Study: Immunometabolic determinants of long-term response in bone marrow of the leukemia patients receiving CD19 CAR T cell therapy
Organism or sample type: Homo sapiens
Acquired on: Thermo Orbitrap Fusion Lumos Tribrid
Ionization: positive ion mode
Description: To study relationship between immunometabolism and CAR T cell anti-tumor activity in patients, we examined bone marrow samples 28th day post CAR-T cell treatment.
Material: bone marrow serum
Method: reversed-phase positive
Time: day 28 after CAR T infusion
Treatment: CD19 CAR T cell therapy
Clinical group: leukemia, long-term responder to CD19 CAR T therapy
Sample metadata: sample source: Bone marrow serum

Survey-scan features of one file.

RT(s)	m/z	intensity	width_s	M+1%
79	146.092	7.3e5	2	-
80	242.015	1.2e6	3	-
80	140.982	7.9e5	4	-
80	215.016	7.7e5	3	-
81	139.050	8.8e5	2	-
81	448.168	8.4e5	2	-
81	217.130	1.0e6	2	-
81	462.144	9.2e5	4	-
82	170.100	3.8e6	4	-
82	139.050	2.5e6	2	-
82	496.149	9.9e5	4	25
82	587.273	8.7e5	3	-
82	482.286	8.5e5	3	-
82	317.212	8.2e5	3	-
82	438.322	2.2e6	3	27
82	414.342	1.1e6	3	-
82	460.304	1.1e6	3	-
82	313.193	1.1e6	3	-
82	335.175	1.0e6	3	-
82	420.312	8.6e5	3	-
83	484.126	1.8e6	4	22
83	140.068	1.5e6	2	-
83	178.288	1.1e6	3	-
83	430.272	1.1e6	3	-
83	452.254	6.9e5	2	-
84	162.050	8.9e5	4	-
84	269.125	8.8e5	3	-
85	203.139	3.2e6	3	-
85	192.033	1.3e6	6	-
85	226.082	8.5e5	3	-
85	186.113	3.4e6	2	11
85	219.098	2.0e6	3	-
85	217.068	1.5e6	2	-
85	189.073	1.0e6	3	-
86	189.123	2.2e6	3	-
86	113.964	1.5e6	3	-
86	181.053	1.5e6	2	-
86	140.982	1.2e6	5	-
86	128.951	8.6e5	3	-
86	153.127	8.5e5	30	-
86	203.035	7.7e5	3	-
86	148.097	5.6e6	3	7
86	245.077	5.4e6	2	9
86	158.961	4.4e6	6	3
86	116.966	4.4e6	6	-
86	209.056	2.8e6	3	-
86	137.987	1.5e6	5	-
86	141.978	1.4e6	5	-
86	186.956	1.4e6	5	-
86	155.045	1.3e6	2	-
86	138.986	1.3e6	3	-
86	158.003	1.2e6	6	-
86	179.045	7.3e5	2	-
86	135.945	7.1e5	5	-
87	144.961	7.5e5	7	-
88	269.074	1.6e6	2	-
88	145.049	1.1e6	11	-
88	156.077	9.4e5	3	-
88	247.092	8.9e5	2	-
89	567.019	6.3e6	2	-
89	266.984	5.0e6	3	6
89	398.991	4.1e6	3	-
89	389.975	2.1e6	3	-
89	267.952	1.4e6	3	-
89	434.968	1.1e6	2	-
89	268.960	9.6e5	3	-
89	252.988	8.4e5	3	-
89	194.619	7.8e5	3	-
89	374.099	7.4e5	9	-
89	270.999	7.1e5	3	-
89	191.017	5.8e6	3	-
89	170.032	5.0e6	2	-
89	390.983	3.7e6	2	-
89	157.097	3.6e6	2	-
89	152.009	2.4e6	2	-
89	116.071	2.2e6	8	-
89	543.039	1.9e6	2	-
89	359.046	1.9e6	2	-
89	168.113	1.7e6	5	-
89	141.041	1.7e6	2	-
89	375.011	1.5e6	3	-
89	145.133	1.4e6	2	-
89	188.103	1.1e6	3	-
89	228.168	1.1e6	3	-
89	126.030	1.0e6	2	-
89	178.287	9.2e5	3	-
89	170.019	9.2e5	2	-
89	388.230	8.2e5	2	-
89	397.043	7.6e5	2	-
89	375.041	7.5e5	3	-
90	393.016	5.1e6	3	18
90	185.031	4.5e6	3	-
90	677.237	4.3e6	2	27
90	104.053	3.1e6	2	-
90	252.168	2.6e6	2	-
90	286.140	2.5e6	2	-
90	166.072	2.5e6	2	-
90	224.173	2.4e6	2	-
90	561.044	2.4e6	2	-
90	158.118	2.0e6	2	-
